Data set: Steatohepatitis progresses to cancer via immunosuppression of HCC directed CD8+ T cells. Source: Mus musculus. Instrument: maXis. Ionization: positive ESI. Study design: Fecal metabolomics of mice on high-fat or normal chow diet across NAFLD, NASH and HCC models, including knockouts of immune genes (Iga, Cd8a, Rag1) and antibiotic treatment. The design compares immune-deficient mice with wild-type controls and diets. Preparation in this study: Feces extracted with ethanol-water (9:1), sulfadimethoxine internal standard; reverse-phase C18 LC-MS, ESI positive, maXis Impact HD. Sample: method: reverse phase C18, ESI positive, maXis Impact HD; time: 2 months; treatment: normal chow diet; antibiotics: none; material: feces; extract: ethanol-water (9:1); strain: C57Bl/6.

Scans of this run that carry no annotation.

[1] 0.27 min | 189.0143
STRONG (10-100%): m/z 130.0849, 132.1023, 142.0335, 143.0385, 160.0441, 171.1484, 184.0090, 189.0134
WEAK (0-10%): m/z 99.9390, 100.0754, 119.0209, 124.0368, 144.1434, 146.0491, 149.0605, 152.0726, 165.0097, 170.0589

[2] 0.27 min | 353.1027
STRONG (10-100%): m/z 173.0412, 174.0467, 203.0506, 351.0733
WEAK (0-10%): m/z 143.0170, 144.0172, 161.0249, 175.0588, 202.0721, 204.0559, 205.0529, 232.0146, 233.0456, 241.0011, 249.0587, 262.0620, 263.0632, 264.0696

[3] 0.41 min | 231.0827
STRONG (10-100%): m/z 231.0841
WEAK (0-10%): m/z 86.0955, 98.9767, 99.0457, 114.0658, 114.9675, 130.0834, 132.1017, 149.0570, 165.0721, 179.0186, 184.1062, 192.9854, 196.0589, 202.0592, 205.0196, 213.0992, 214.1126

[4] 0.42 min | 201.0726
STRONG (10-100%): m/z 86.0976, 88.0393, 98.9807, 118.0650, 121.0593, 125.9778, 136.0723, 151.0293, 155.0434, 159.9794, 177.0289, 182.0023, 183.0691, 184.1025, 193.0390, 193.1026, 195.9518, 201.0715

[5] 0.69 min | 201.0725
STRONG (10-100%): m/z 84.0826, 84.9580, 95.0093, 108.0484, 115.0569, 139.9758, 141.9604, 156.1369, 165.0508, 172.0610, 173.9822, 175.1163, 175.9969, 177.9552, 184.9650, 193.0347, 199.0508, 201.0740

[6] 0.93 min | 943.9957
STRONG (10-100%): m/z 432.9976, 943.9957
WEAK (0-10%): m/z 154.0971, 266.0568, 275.0806, 291.0869, 328.0735, 366.1020, 401.0922, 490.6844, 529.1513, 539.9275, 683.5809, 726.0055, 796.0190, 824.1317, 831.0588, 902.0134

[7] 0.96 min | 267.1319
STRONG (10-100%): m/z 136.0604, 152.0538, 267.1331
WEAK (0-10%): m/z 130.0889, 131.0891, 136.0385, 137.0561, 154.0822, 154.1265, 159.0906, 166.0810, 178.0561, 189.1116, 197.0457, 224.0955, 231.0845, 243.0077, 260.1303

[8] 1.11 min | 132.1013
STRONG (10-100%): m/z 84.9606, 86.0971, 87.0968, 132.1031

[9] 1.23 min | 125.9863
STRONG (10-100%): m/z 82.0549, 84.9600, 102.9715

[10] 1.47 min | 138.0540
STRONG (10-100%): m/z 79.0198, 98.9704, 108.0459, 109.0051, 114.0892, 118.9464, 119.0334, 120.0526, 120.9990, 122.0630, 126.0246

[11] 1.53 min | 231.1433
STRONG (10-100%): m/z 98.0163, 114.0671, 115.0713, 133.0323, 150.0567, 187.1414, 189.9551, 190.1291, 195.0836, 213.0778, 231.1434
WEAK (0-10%): m/z 143.0512, 172.9557, 184.0054, 191.0250, 193.9773, 196.0921, 215.0815

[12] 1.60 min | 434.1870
STRONG (10-100%): m/z 434.1895
WEAK (0-10%): m/z 86.0609, 103.0525, 127.0876, 129.1351, 133.0424, 183.1140, 198.1584, 272.1160, 273.1130, 289.1758, 307.7461, 323.1540, 331.2106, 364.1588, 405.2570, 416.1888, 432.1989

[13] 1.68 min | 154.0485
STRONG (10-100%): m/z 83.0515, 110.0769, 132.0282, 154.0481
WEAK (0-10%): m/z 84.9612, 110.0594, 111.0376, 121.0451, 134.9917, 136.0080, 138.0185

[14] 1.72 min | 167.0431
STRONG (10-100%): m/z 84.9615, 107.0526, 108.0441, 120.0814, 121.0847, 122.0232, 122.0565, 124.0023, 125.9852, 126.9715, 138.9903, 143.9964, 145.0407, 145.1187, 156.1012, 167.0453
WEAK (0-10%): m/z 133.0756, 140.0104

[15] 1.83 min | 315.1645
STRONG (10-100%): m/z 86.0994, 114.0666, 116.0691, 130.0841, 136.0763, 137.0576, 152.0674, 193.0934, 196.0789, 220.0741, 236.1122, 249.8134, 270.0898, 296.0871, 297.0815, 297.1491, 313.1510, 315.1667

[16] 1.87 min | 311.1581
STRONG (10-100%): m/z 114.0646, 132.0633, 295.1336, 309.1169, 309.1405, 311.1582
WEAK (0-10%): m/z 84.0848, 120.0833, 122.0661, 140.0715, 167.0689, 168.0970, 188.0684, 213.1216, 247.1303, 252.1330, 291.1447, 294.1204

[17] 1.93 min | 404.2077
STRONG (10-100%): m/z 86.0981, 128.0710, 181.1001, 186.0859, 188.0700, 204.0960, 225.0855, 251.0998, 287.1595, 316.1472, 319.1492, 360.1860, 361.2174, 381.7010, 395.6975, 402.1509, 402.1849, 404.2071

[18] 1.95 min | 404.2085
STRONG (10-100%): m/z 84.0827, 86.0969, 124.0393, 159.0942, 167.0704, 180.0807, 182.0932, 188.0674, 190.0839, 204.0974, 210.0922, 242.1027, 269.1044, 395.2027, 402.1411, 402.1967, 402.2247, 404.2042

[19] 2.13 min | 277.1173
STRONG (10-100%): m/z 82.0676, 84.0829, 86.0984, 114.0658, 116.0695, 129.1006, 132.0805, 146.0611, 156.0793, 168.0798, 175.1179, 188.0675, 204.0962, 206.0563, 231.1153, 234.1185, 259.1032, 275.1513

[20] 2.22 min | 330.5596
STRONG (10-100%): m/z 162.0544, 163.0559, 190.0457, 208.0588, 220.0283, 238.0375, 246.0069, 256.0498, 264.0180, 282.0286, 300.0370
WEAK (0-10%): m/z 134.0584, 191.0506, 192.0349, 210.0429, 228.0575, 254.0314, 283.0285

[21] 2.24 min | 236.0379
STRONG (10-100%): m/z 86.0995, 116.0489, 148.0390, 151.0752, 160.0938, 161.8393, 162.0537, 162.0978, 178.0993, 181.1148, 184.0674, 188.1570, 190.0479, 202.0151, 217.0699, 221.0215, 222.0308, 236.0356

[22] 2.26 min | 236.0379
STRONG (10-100%): m/z 131.0583, 144.0472, 162.0534, 163.0686, 217.0685, 221.1208, 226.0134, 227.0236, 236.0396
WEAK (0-10%): m/z 81.0350, 86.0989, 120.0764, 135.0292, 149.0912, 171.0901, 176.1047, 191.1026, 212.1021

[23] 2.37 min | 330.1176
STRONG (10-100%): m/z 84.0826, 86.0964, 116.0706, 120.0814, 129.1033, 132.0464, 173.1301, 213.1610, 215.1392, 216.1092, 244.1079, 253.0937, 270.1584, 313.0520, 313.1041, 328.1261, 328.1649, 330.1133

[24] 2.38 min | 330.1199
STRONG (10-100%): m/z 84.0837, 86.0990, 116.0727, 132.0431, 144.0606, 159.1002, 173.1279, 188.0725, 201.1199, 215.1371, 244.1060, 303.1110, 328.1035, 328.1384, 328.1504, 328.1828, 328.2207, 330.1188

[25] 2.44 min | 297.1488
STRONG (10-100%): m/z 84.0824, 86.0964, 110.0712, 117.0612, 138.0544, 154.0857, 162.1019, 163.1057, 165.0684, 182.1261, 199.1119, 218.1219, 230.0830, 237.0690, 252.1084, 254.1387, 284.8449, 295.1693

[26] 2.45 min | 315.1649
STRONG (10-100%): m/z 86.0973, 114.0664, 115.0671, 156.0737, 166.0581, 208.0972, 209.0299, 210.1129, 235.1078, 236.0911, 250.1041, 253.1172, 260.0933, 277.1181, 278.1017, 279.1049, 313.1375, 315.1643

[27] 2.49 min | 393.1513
STRONG (10-100%): m/z 120.0779, 204.0926, 216.0875, 217.0922, 225.1259, 230.1058, 234.1229, 240.0842, 246.0931, 249.1315, 289.1660, 300.1057, 325.2071, 348.6710, 373.2042, 375.1297, 391.1839, 391.2291

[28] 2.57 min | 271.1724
STRONG (10-100%): m/z 107.0498, 112.1106, 150.0672, 155.1170, 165.0905, 189.1317, 191.0693, 192.0715, 229.2000, 271.1731
WEAK (0-10%): m/z 129.1404, 135.0450, 137.0580, 191.0420, 212.1748, 229.1516, 230.2085, 251.1630

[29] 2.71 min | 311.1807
STRONG (10-100%): m/z 136.0576, 232.1311, 294.1216, 309.1478, 309.1825, 311.1804
WEAK (0-10%): m/z 120.0800, 130.0504, 140.1066, 198.0823, 245.2225, 247.1132, 282.1711, 286.1292, 293.1510, 295.1516, 295.2072, 300.1937

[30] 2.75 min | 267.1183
STRONG (10-100%): m/z 267.1178
WEAK (0-10%): m/z 86.0994, 107.0841, 114.0714, 122.0561, 130.0941, 147.0432, 148.1159, 178.0102, 186.0498, 191.0702, 192.0511, 206.0761, 211.0344, 213.1008, 223.0272, 241.0996, 259.0470

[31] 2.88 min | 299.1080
STRONG (10-100%): m/z 297.1120, 299.1096
WEAK (0-10%): m/z 116.0685, 117.0549, 128.0642, 145.0706, 168.1052, 236.8100, 238.1314, 243.8170, 245.0836, 266.0843, 270.1040, 276.1122, 281.0936, 283.1432, 297.1521, 297.2056

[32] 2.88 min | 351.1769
STRONG (10-100%): m/z 86.0384, 116.0717, 147.1132, 164.0700, 193.1243, 216.1138, 217.0982, 233.1564, 248.1398, 249.1424, 250.1531, 273.0713, 331.1341, 349.1315, 349.1823, 349.2417, 351.1789
WEAK (0-10%): m/z 266.1596

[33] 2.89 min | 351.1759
STRONG (10-100%): m/z 81.0724, 123.0795, 123.1156, 133.0631, 143.0978, 202.1074, 203.1099, 205.0599, 216.1249, 219.1413, 243.1448, 248.1376, 250.1474, 266.1472, 267.1537, 333.1765, 349.1333, 351.1771

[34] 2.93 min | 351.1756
STRONG (10-100%): m/z 110.0729, 177.0526, 193.0975, 193.1307, 195.0643, 202.1031, 216.1240, 231.0831, 241.1508, 243.1499, 248.1381, 249.1474, 250.1575, 261.1032, 266.1499, 304.1312, 349.1461, 349.2032

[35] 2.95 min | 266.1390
STRONG (10-100%): m/z 86.0986, 123.1117, 132.0980, 150.0482, 161.0924, 173.0481, 173.1044, 175.0722, 191.1284, 197.1457, 204.0944, 219.1283, 222.1063, 243.1090, 247.0746, 248.0829, 249.0878, 250.1124

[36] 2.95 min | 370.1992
STRONG (10-100%): m/z 122.1000, 172.1082, 181.0550, 203.0837, 228.1246, 240.1244, 307.1992, 326.1729, 326.2279, 338.1816, 342.1970, 350.1933, 353.2024, 353.2439, 355.2184, 359.1715, 368.1928, 370.1995

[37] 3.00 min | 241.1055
STRONG (10-100%): m/z 107.0486, 130.0643, 226.0854, 241.1068
WEAK (0-10%): m/z 84.0825, 106.0389, 108.0524, 143.0786, 144.0777, 154.0650, 156.0682, 161.0943, 193.1313, 196.1538, 199.0869, 200.0818, 223.0604, 232.1225

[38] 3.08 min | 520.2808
STRONG (10-100%): m/z 206.1167, 220.1320, 425.2388, 518.2444, 520.2782
WEAK (0-10%): m/z 138.0962, 144.0714, 245.0850, 254.1092, 257.1520, 263.1347, 277.1899, 318.1964, 386.1981, 479.1858, 518.3045, 518.3337, 518.7631

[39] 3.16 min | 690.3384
STRONG (10-100%): m/z 182.0618, 212.0766, 213.1228, 230.0814, 281.0901, 301.1183, 329.1032, 347.1210, 528.2945, 672.3486, 687.2955, 690.3362
WEAK (0-10%): m/z 116.0702, 214.1228, 227.0730, 319.1329, 394.1762, 687.8864

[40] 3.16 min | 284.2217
STRONG (10-100%): m/z 86.1004, 190.9944, 223.0901, 225.1456, 237.0942, 266.2088, 267.2142, 281.0883, 284.2214
WEAK (0-10%): m/z 85.1021, 121.1052, 209.1154, 218.0477, 224.1220, 236.1356, 255.1284, 264.9103, 267.1649

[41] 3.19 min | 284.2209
STRONG (10-100%): m/z 84.0806, 86.0969, 119.0858, 135.1238, 149.1309, 151.0765, 153.0748, 178.0399, 202.1015, 217.0419, 238.1205, 249.8098, 250.1520, 265.1775, 266.2038, 270.8109, 271.1201, 284.2215

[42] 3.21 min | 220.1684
STRONG (10-100%): m/z 119.0856, 201.0512, 201.0980, 210.1010, 220.1672
WEAK (0-10%): m/z 115.0555, 134.0270, 152.0346, 176.1328, 179.0573, 191.0788, 200.0038, 204.1003, 205.1062, 208.0614, 210.1479, 211.0206, 217.0768

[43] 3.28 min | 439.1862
STRONG (10-100%): m/z 86.0958, 120.0811, 121.0655, 161.0602, 201.0461, 256.0561, 263.0676, 280.1527, 297.0754, 311.1041, 323.0895, 421.1942, 422.1588, 425.2031, 436.2415, 437.1681, 437.2284, 439.1824

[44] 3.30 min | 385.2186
STRONG (10-100%): m/z 120.0825, 165.0700, 180.0969, 181.1025, 191.1189, 197.1025, 214.0186, 283.0585, 303.1297, 303.1703, 315.1976, 334.6507, 339.6684, 360.1945, 368.1957, 383.1995, 383.2390, 385.2167

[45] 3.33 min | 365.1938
STRONG (10-100%): m/z 86.0942, 120.0818, 145.0625, 187.1232, 197.1328, 209.1298, 237.1621, 243.1690, 253.1329, 255.1712, 271.1649, 279.1621, 283.1750, 301.1802, 329.1688, 346.1841, 347.1800, 365.1927

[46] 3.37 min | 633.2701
STRONG (10-100%): m/z 133.0657, 213.1251, 281.1154, 282.1191, 299.1242, 317.1339, 630.2170, 630.2778, 630.3600, 631.2910, 633.2632
WEAK (0-10%): m/z 148.0701, 161.0592, 263.1024, 300.1294, 321.1230, 339.1194, 516.2583

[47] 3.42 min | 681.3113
STRONG (10-100%): m/z 122.0608, 287.1370, 303.1411, 305.1458, 309.1163, 326.1234, 327.1347, 356.1729, 381.1425, 411.2255, 496.2376, 522.2179, 540.2345, 591.2780, 592.2903, 635.2668, 678.3248, 681.3182

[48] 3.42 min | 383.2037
STRONG (10-100%): m/z 84.0828, 114.0665, 116.0699, 120.0828, 166.0847, 178.0877, 181.0979, 216.0796, 217.0866, 254.1440, 297.0700, 336.2327, 347.1869, 359.6746, 365.1949, 381.1840, 381.2277, 383.2065

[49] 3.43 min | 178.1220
STRONG (10-100%): m/z 113.0396, 119.0488, 120.0245, 130.9994, 132.0488, 174.0907, 175.0616, 175.0860, 176.0896, 178.1213
WEAK (0-10%): m/z 132.0796, 159.0765, 163.0786

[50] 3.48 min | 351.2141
STRONG (10-100%): m/z 120.0823, 159.1183, 178.1573, 191.0866, 211.1424, 215.1795, 227.1753, 229.1229, 267.1673, 290.1552, 297.1854, 315.1964, 316.1964, 334.1728, 335.1835, 349.1910, 349.2391, 351.2163

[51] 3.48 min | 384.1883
STRONG (10-100%): m/z 84.0812, 86.0978, 120.0774, 161.0981, 173.0939, 180.1035, 182.0850, 185.0625, 215.1346, 260.1272, 336.0594, 338.1868, 339.1921, 367.0787, 373.1652, 382.1965, 382.2303, 384.1912

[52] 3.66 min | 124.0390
STRONG (10-100%): m/z 124.0380
WEAK (0-10%): m/z 81.0688

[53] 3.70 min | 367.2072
STRONG (10-100%): m/z 86.0971, 140.0700, 164.0682, 190.1308, 224.1196, 234.0885, 266.1720, 275.0748, 321.2108, 337.1996, 344.1532, 345.2164, 350.1459, 350.1822, 353.8742, 365.1591, 365.1882, 367.2073

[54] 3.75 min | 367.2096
STRONG (10-100%): m/z 130.0849, 159.1184, 365.1879, 365.6964, 367.2061
WEAK (0-10%): m/z 86.0963, 95.0611, 124.0745, 130.0704, 143.0816, 206.0797, 303.1942, 307.1393, 329.1178, 348.1868, 351.2307, 358.6631, 365.1199

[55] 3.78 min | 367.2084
STRONG (10-100%): m/z 84.0812, 120.0784, 165.0703, 231.1696, 250.1511, 324.1613, 348.2148, 365.1911, 365.2468, 367.2098
WEAK (0-10%): m/z 173.1114, 180.1096, 229.1515, 295.1579, 313.2111, 329.2137, 347.1876, 354.1974

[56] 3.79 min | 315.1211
STRONG (10-100%): m/z 107.0518, 123.0435, 133.0627, 145.0710, 149.0586, 151.0511, 220.0871, 253.1290, 263.0979, 277.0848, 279.0970, 281.1206, 282.0551, 295.0942, 297.1086, 299.1232, 313.1104, 315.1196

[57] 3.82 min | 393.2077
STRONG (10-100%): m/z 132.0839, 147.0798, 156.0789, 159.0904, 185.0901, 269.1552, 271.0974, 281.1756, 310.1513, 313.1079, 314.1066, 321.6791, 355.1137, 377.2759, 387.2061, 391.1634, 391.2112, 391.2437

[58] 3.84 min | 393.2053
STRONG (10-100%): m/z 107.0858, 116.0681, 132.0844, 175.0821, 192.1069, 213.1194, 262.0900, 271.1698, 287.1314, 288.1437, 321.6682, 355.1131, 374.1945, 383.6977, 387.2043, 391.1885, 391.2194, 391.2647

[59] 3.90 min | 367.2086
STRONG (10-100%): m/z 124.1209, 126.0928, 137.0587, 166.0776, 183.0818, 203.1161, 273.1694, 305.2069, 313.2493, 325.2000, 329.1805, 339.0922, 347.1741, 349.2119, 351.0417, 358.6807, 365.1958, 365.2448

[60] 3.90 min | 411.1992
STRONG (10-100%): m/z 110.0218, 129.0573, 163.0685, 166.0939, 234.1599, 235.0619, 237.0999, 271.1662, 275.1274, 291.1203, 327.1397, 373.1272, 375.2586, 393.1842, 393.2209, 409.2183, 409.3116, 411.1962

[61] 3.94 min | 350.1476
STRONG (10-100%): m/z 130.0656, 136.0771, 146.0598, 164.0705, 175.0818, 181.1096, 182.0828, 205.0933, 226.0539, 227.1041, 295.2263, 312.2205, 315.1959, 332.1348, 333.1368, 348.1422, 348.2097, 350.1465

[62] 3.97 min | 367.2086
STRONG (10-100%): m/z 86.0974, 89.0424, 116.0698, 121.0959, 155.0852, 319.1940, 341.2682, 347.1759, 349.1957, 365.1342, 365.1961, 367.2071
WEAK (0-10%): m/z 123.0579, 128.0695, 178.0859, 222.1290, 361.4429, 365.2328

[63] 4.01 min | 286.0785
STRONG (10-100%): m/z 168.0543, 169.0615, 196.0499, 198.0573, 214.0601, 219.2390, 221.1346, 223.1817, 224.1161, 225.0543, 229.0842, 234.0792, 242.0565, 243.1408, 261.1276, 267.1396, 270.0516, 286.0753

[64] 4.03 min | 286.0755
STRONG (10-100%): m/z 107.0483, 123.1217, 143.0892, 152.0735, 159.0803, 173.1015, 196.0486, 197.0574, 214.0578, 219.1020, 223.0312, 225.0550, 242.0525, 267.1653, 270.0497, 271.1284, 275.1292, 286.0757

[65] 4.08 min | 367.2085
STRONG (10-100%): m/z 339.2316, 365.1975, 367.2101
WEAK (0-10%): m/z 89.0799, 123.0575, 153.0705, 162.0937, 181.0689, 203.1037, 218.0570, 219.1714, 257.1529, 276.1944, 279.1280, 283.0924, 295.1534, 309.0277, 360.2225

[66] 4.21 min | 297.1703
STRONG (10-100%): m/z 124.0749, 125.0815, 126.0918, 130.0939, 164.9937, 183.1098, 199.1032, 212.1391, 225.1318, 242.8175, 271.1465, 272.1598, 278.1288, 281.1246, 284.1481, 285.1620, 289.1882, 297.1693

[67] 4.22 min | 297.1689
STRONG (10-100%): m/z 81.0754, 95.0850, 125.0828, 126.0888, 136.0749, 155.1049, 164.0683, 165.0760, 192.1494, 211.1195, 221.1210, 255.1012, 271.0677, 279.1202, 281.7325, 285.1585, 289.1737, 297.1685

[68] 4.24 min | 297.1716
STRONG (10-100%): m/z 124.0752, 125.0821, 126.0881, 153.1270, 211.0715, 219.1429, 225.1370, 246.7416, 250.1379, 282.1313, 285.1598, 285.6880, 297.1691
WEAK (0-10%): m/z 99.0822, 108.0854, 191.8243, 222.1034, 271.1915

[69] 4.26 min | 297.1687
STRONG (10-100%): m/z 83.0859, 109.0904, 124.0774, 125.0840, 126.0911, 131.0489, 136.0406, 146.0309, 170.0908, 177.0579, 196.0349, 207.0555, 232.0902, 239.1190, 240.0303, 257.2438, 277.1752, 286.1220

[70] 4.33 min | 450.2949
STRONG (10-100%): m/z 156.0758, 404.2817, 448.2680, 450.2947
WEAK (0-10%): m/z 95.0642, 147.1187, 152.0459, 224.1067, 236.1532, 285.0716, 292.2032, 293.2037, 331.2086, 366.1937, 398.8663, 411.7675, 447.7416, 448.3753

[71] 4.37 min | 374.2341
STRONG (10-100%): m/z 95.0872, 147.1133, 279.2320, 354.2547, 355.2615, 372.2675, 374.2346
WEAK (0-10%): m/z 81.0711, 109.1005, 121.1039, 131.0883, 137.1343, 143.1032, 169.1007, 243.1817, 251.0796, 357.2805, 372.1831

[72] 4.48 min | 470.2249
STRONG (10-100%): m/z 303.0439, 345.1435, 346.1443, 467.2607, 468.3004, 468.3266, 470.2253
WEAK (0-10%): m/z 119.0851, 133.1017, 158.1170, 185.1364, 201.1662, 221.1473, 231.1704, 291.1543, 327.1282, 347.1469, 455.3109

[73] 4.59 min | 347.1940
STRONG (10-100%): m/z 159.1197, 211.1304, 213.1404, 243.1521, 245.1231, 246.1043, 246.1317, 247.1385, 255.1478, 257.1630, 301.1508, 309.1786, 310.2068, 323.6508, 327.2340, 330.2057, 345.2454, 347.1989

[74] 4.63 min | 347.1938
STRONG (10-100%): m/z 159.1192, 213.1001, 214.1360, 241.1293, 243.1451, 245.1204, 257.1642, 286.1416, 301.1556, 302.1641, 307.1118, 314.1613, 317.6740, 323.1642, 331.2280, 345.1667, 345.2057, 347.1904
